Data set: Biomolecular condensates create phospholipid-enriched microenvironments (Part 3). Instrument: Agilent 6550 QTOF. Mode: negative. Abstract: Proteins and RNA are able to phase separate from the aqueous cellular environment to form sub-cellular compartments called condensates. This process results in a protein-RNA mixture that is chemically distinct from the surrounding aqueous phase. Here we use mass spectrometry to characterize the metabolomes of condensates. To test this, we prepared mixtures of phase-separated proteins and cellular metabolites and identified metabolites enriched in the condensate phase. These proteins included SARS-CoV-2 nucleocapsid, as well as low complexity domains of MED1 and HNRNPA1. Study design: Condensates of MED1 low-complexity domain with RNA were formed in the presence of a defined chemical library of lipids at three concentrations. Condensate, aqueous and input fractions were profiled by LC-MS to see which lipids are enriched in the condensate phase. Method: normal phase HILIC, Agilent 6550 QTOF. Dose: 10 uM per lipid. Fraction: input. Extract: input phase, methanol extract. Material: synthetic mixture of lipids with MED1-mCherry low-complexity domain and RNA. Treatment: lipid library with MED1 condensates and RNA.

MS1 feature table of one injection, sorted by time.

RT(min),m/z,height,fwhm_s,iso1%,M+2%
25.93,717.064,4.8e3,9,-,-
25.95,42.002,1.9e4,176,-,-
25.95,733.038,5.5e3,9,-,-
25.95,356.171,4.9e3,24,-,-
25.95,280.985,4.0e3,18,-,-
25.95,146.013,3.7e3,12,-,-
25.95,352.028,3.0e3,7,-,-
25.96,388.979,7.9e3,13,-,-
25.96,681.067,6.0e3,14,-,-
25.96,289.181,4.7e3,8,-,-
25.96,719.023,4.1e3,6,-,-
25.96,191.107,3.5e3,7,-,-
25.96,212.075,3.4e3,13,-,-
25.98,339.181,1.4e4,91,-,-
25.98,164.041,1.4e4,94,-,-
25.98,295.156,1.3e4,157,-,-
25.98,436.979,9.2e3,13,-,-
25.98,345.151,8.8e3,38,-,-
25.98,295.180,7.7e3,51,-,-
25.98,253.107,6.5e3,26,-,-
25.98,107.018,5.4e3,21,-,-
25.98,279.124,4.8e3,5,-,-
25.98,440.992,4.8e3,18,-,-
25.98,267.158,4.6e3,14,-,-
25.98,485.200,4.2e3,13,-,-
25.98,756.975,3.7e3,5,-,-
25.98,106.022,3.6e3,7,-,-
25.98,125.061,3.3e3,8,-,-
26.00,369.192,1.8e4,40,-,-
26.00,252.133,1.7e4,165,-,-
26.00,179.071,1.7e4,138,-,-
26.00,325.166,1.5e4,113,-,-
26.00,265.180,1.5e4,157,-,-
26.00,418.031,1.4e4,9,-,-
26.00,281.156,1.4e4,13,-,-
26.00,655.420,1.4e4,12,41,-
26.00,197.082,1.3e4,137,-,-
26.00,228.134,1.2e4,7,-,-
26.00,235.096,1.2e4,47,-,-
26.00,395.243,1.1e4,41,-,-
26.00,367.177,1.1e4,21,-,-
26.00,213.113,9.9e3,10,-,-
26.00,142.976,9.6e3,4,-,-
26.00,209.081,9.4e3,52,-,-
26.00,283.119,9.4e3,16,-,-
26.00,325.196,8.8e3,27,-,-
26.00,270.143,8.4e3,43,-,-
26.00,368.215,8.3e3,64,-,-
26.00,168.029,8.3e3,33,-,-
26.00,198.041,8.2e3,7,-,-
26.00,285.170,7.8e3,39,-,-
26.00,249.113,7.8e3,29,-,-
26.00,254.147,7.2e3,38,-,-
26.00,138.020,7.1e3,19,-,-
26.00,212.137,7.0e3,44,-,-
26.00,166.062,7.0e3,34,-,-
26.00,255.124,7.0e3,51,-,-
26.00,351.181,6.8e3,36,-,-
26.00,341.195,6.6e3,14,-,-
26.00,226.146,6.3e3,14,-,-
26.00,202.035,6.0e3,9,-,-
26.00,266.149,6.0e3,31,-,-
26.00,145.096,5.7e3,5,-,-
26.00,213.076,5.6e3,21,-,-
26.00,341.161,4.8e3,17,-,-
26.00,257.104,4.0e3,7,-,-
26.00,245.082,3.7e3,6,-,-
26.00,177.091,3.5e3,9,-,-
26.00,197.118,3.5e3,6,-,-
26.00,225.185,3.4e3,10,-,-
26.00,221.155,3.2e3,5,-,-
26.01,381.011,2.7e4,5,-,-
26.01,181.087,1.9e4,184,-,-
26.01,404.951,1.8e4,5,-,-
26.01,237.147,1.7e4,171,-,-
26.01,229.012,1.4e4,5,-,-
26.01,167.071,1.4e4,115,-,-
26.01,279.160,1.1e4,63,-,-
26.01,235.133,1.1e4,49,-,-
26.01,227.093,1.0e4,107,-,-
26.01,283.059,1.0e4,6,-,-
26.01,297.170,9.6e3,98,-,-
26.01,478.989,8.8e3,4,-,-
26.01,236.104,8.8e3,43,-,-
26.01,345.054,8.5e3,7,-,-
26.01,711.057,8.3e3,7,-,-
26.01,299.150,7.5e3,22,-,-
26.01,347.131,7.0e3,5,-,-
26.01,697.042,6.7e3,7,-,-
26.01,327.180,6.7e3,19,-,-
26.01,267.123,6.7e3,29,-,-
26.01,225.079,6.2e3,28,-,-
26.01,353.195,6.0e3,16,-,-
26.01,282.106,5.9e3,18,-,-
26.01,183.004,5.8e3,25,-,-
26.01,183.066,5.7e3,24,-,-
26.01,136.016,5.3e3,14,-,-
26.01,313.165,5.3e3,16,-,-
26.01,280.161,4.9e3,14,-,-
26.01,220.102,4.8e3,9,-,-
